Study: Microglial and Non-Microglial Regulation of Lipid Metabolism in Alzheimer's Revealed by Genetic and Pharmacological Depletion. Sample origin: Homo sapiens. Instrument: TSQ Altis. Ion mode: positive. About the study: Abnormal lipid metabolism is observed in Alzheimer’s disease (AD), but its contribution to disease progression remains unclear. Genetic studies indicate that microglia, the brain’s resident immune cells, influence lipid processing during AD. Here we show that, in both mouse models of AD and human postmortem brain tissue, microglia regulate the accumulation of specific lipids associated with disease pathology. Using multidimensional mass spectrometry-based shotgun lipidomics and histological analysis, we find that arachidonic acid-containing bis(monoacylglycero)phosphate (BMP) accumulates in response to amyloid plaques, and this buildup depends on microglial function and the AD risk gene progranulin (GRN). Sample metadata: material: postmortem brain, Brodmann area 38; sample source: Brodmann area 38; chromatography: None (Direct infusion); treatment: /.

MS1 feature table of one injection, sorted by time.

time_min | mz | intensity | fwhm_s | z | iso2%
0.57 | 717.1 | 2.6e5 | 23 | - | -
0.58 | 629.9 | 3.4e5 | 12 | - | -
0.58 | 901.3 | 2.8e5 | 7 | - | -
0.60 | 777.3 | 3.8e5 | 8 | - | -
0.60 | 954.5 | 3.5e5 | 11 | - | -
0.60 | 686.7 | 3.1e5 | 283 | - | -
0.60 | 893.1 | 2.8e5 | 26 | - | -
0.60 | 556.3 | 2.8e5 | 10 | - | -
0.60 | 850.3 | 2.7e5 | 8 | - | -
0.62 | 700.5 | 7.4e5 | 13 | - | -
0.62 | 746.6 | 4.1e5 | 302 | - | -
0.62 | 699.7 | 3.0e5 | 10 | - | -
0.62 | 858.9 | 2.8e5 | 14 | - | -
0.62 | 644.5 | 2.6e5 | 40 | - | -
0.62 | 919.1 | 2.6e5 | 12 | - | -
0.62 | 895.8 | 2.6e5 | 13 | - | -
0.63 | 661.0 | 5.6e5 | 5 | - | -
0.63 | 728.6 | 2.8e5 | 12 | - | -
0.63 | 905.8 | 2.7e5 | 290 | - | -
0.65 | 647.7 | 3.6e5 | 5 | - | -
0.65 | 882.6 | 3.5e5 | 14 | - | -
0.65 | 547.6 | 3.5e5 | 10 | - | -
0.65 | 845.7 | 3.3e5 | 281 | - | -
0.65 | 637.0 | 3.2e5 | 286 | - | -
0.65 | 911.7 | 2.7e5 | 11 | - | -
0.65 | 749.9 | 2.6e5 | 23 | - | -
0.67 | 593.2 | 7.0e5 | 5 | 1 | -
0.67 | 731.1 | 3.6e5 | 284 | - | -
0.67 | 827.5 | 3.5e5 | 314 | - | -
0.67 | 897.7 | 3.2e5 | 42 | - | -
0.67 | 573.7 | 3.1e5 | 15 | - | -
0.67 | 673.9 | 3.1e5 | 7 | - | -
0.68 | 607.4 | 5.9e5 | 286 | - | -
0.68 | 606.4 | 5.6e5 | 38 | - | -
0.68 | 962.0 | 3.3e5 | 17 | - | -
0.68 | 928.1 | 3.1e5 | 22 | - | -
0.68 | 715.5 | 3.0e5 | 304 | - | -
0.68 | 653.8 | 2.7e5 | 9 | - | -
0.68 | 892.0 | 2.7e5 | 15 | - | -
0.70 | 753.6 | 1.1e6 | 286 | - | -
0.70 | 562.2 | 5.0e5 | 20 | - | -
0.70 | 851.3 | 3.1e5 | 12 | - | -
0.70 | 951.9 | 2.7e5 | 7 | - | -
0.72 | 730.3 | 4.2e5 | 279 | - | -
0.72 | 625.5 | 3.6e5 | 20 | - | -
0.72 | 614.7 | 3.3e5 | 20 | - | -
0.72 | 716.5 | 3.3e5 | 301 | - | -
0.72 | 504.3 | 3.3e5 | 6 | - | -
0.72 | 828.1 | 3.2e5 | 11 | - | -
0.72 | 726.1 | 2.7e5 | 7 | - | -
0.73 | 538.3 | 5.7e5 | 22 | - | -
0.73 | 631.4 | 5.2e5 | 307 | - | -
0.73 | 746.2 | 4.2e5 | 281 | - | -
0.73 | 914.0 | 4.0e5 | 28 | - | -
0.73 | 823.0 | 3.2e5 | 21 | - | -
0.73 | 660.1 | 3.0e5 | 19 | - | -
0.73 | 935.3 | 2.7e5 | 266 | - | -
0.73 | 669.8 | 2.6e5 | 7 | - | -
0.73 | 859.2 | 2.6e5 | 9 | - | -
0.75 | 532.3 | 4.7e5 | 22 | - | -
0.75 | 978.5 | 2.9e5 | 267 | - | -
0.75 | 570.2 | 2.9e5 | 20 | - | -
0.77 | 776.5 | 4.3e5 | 7 | - | -
0.77 | 703.7 | 3.3e5 | 25 | - | -
0.77 | 962.7 | 3.1e5 | 271 | - | -
0.77 | 967.2 | 3.1e5 | 16 | - | -
0.77 | 913.2 | 2.9e5 | 14 | - | -
0.77 | 639.9 | 2.7e5 | 26 | - | -
0.77 | 871.8 | 2.7e5 | 9 | - | -
0.78 | 897.1 | 4.0e5 | 12 | - | -
0.78 | 728.7 | 2.8e5 | 5 | - | -
0.80 | 744.5 | 3.6e5 | 294 | - | -
0.80 | 976.4 | 3.5e5 | 31 | - | -
0.80 | 616.8 | 3.4e5 | 285 | - | -
0.80 | 579.3 | 3.3e5 | 19 | - | -
0.80 | 917.7 | 2.9e5 | 21 | - | -
0.80 | 910.0 | 2.7e5 | 15 | - | -
0.80 | 951.5 | 2.7e5 | 14 | - | -
0.80 | 941.4 | 2.7e5 | 258 | - | -
0.82 | 762.9 | 5.3e5 | 23 | - | -
0.82 | 708.7 | 4.5e5 | 10 | - | -
0.82 | 961.6 | 3.8e5 | 270 | - | -
0.82 | 899.6 | 3.8e5 | 268 | - | -
0.82 | 727.5 | 3.7e5 | 268 | - | -
0.82 | 667.2 | 3.3e5 | 14 | - | -
0.82 | 852.3 | 3.1e5 | 266 | - | -
0.82 | 949.8 | 2.8e5 | 12 | - | -
0.82 | 883.7 | 2.7e5 | 281 | - | -
0.82 | 982.6 | 2.7e5 | 266 | - | -
0.82 | 888.3 | 2.6e5 | 18 | - | -
0.82 | 965.7 | 2.6e5 | 280 | - | -
0.83 | 866.6 | 4.8e5 | 14 | - | -
0.83 | 748.2 | 4.6e5 | 269 | - | -
0.83 | 697.5 | 4.3e5 | 281 | - | -
0.83 | 649.1 | 3.2e5 | 39 | - | -
0.83 | 887.7 | 3.1e5 | 14 | - | -
0.83 | 880.5 | 2.9e5 | 290 | - | -
0.83 | 659.4 | 2.8e5 | 30 | - | -
0.83 | 721.4 | 2.8e5 | 267 | - | -
0.83 | 570.7 | 2.7e5 | 12 | - | -
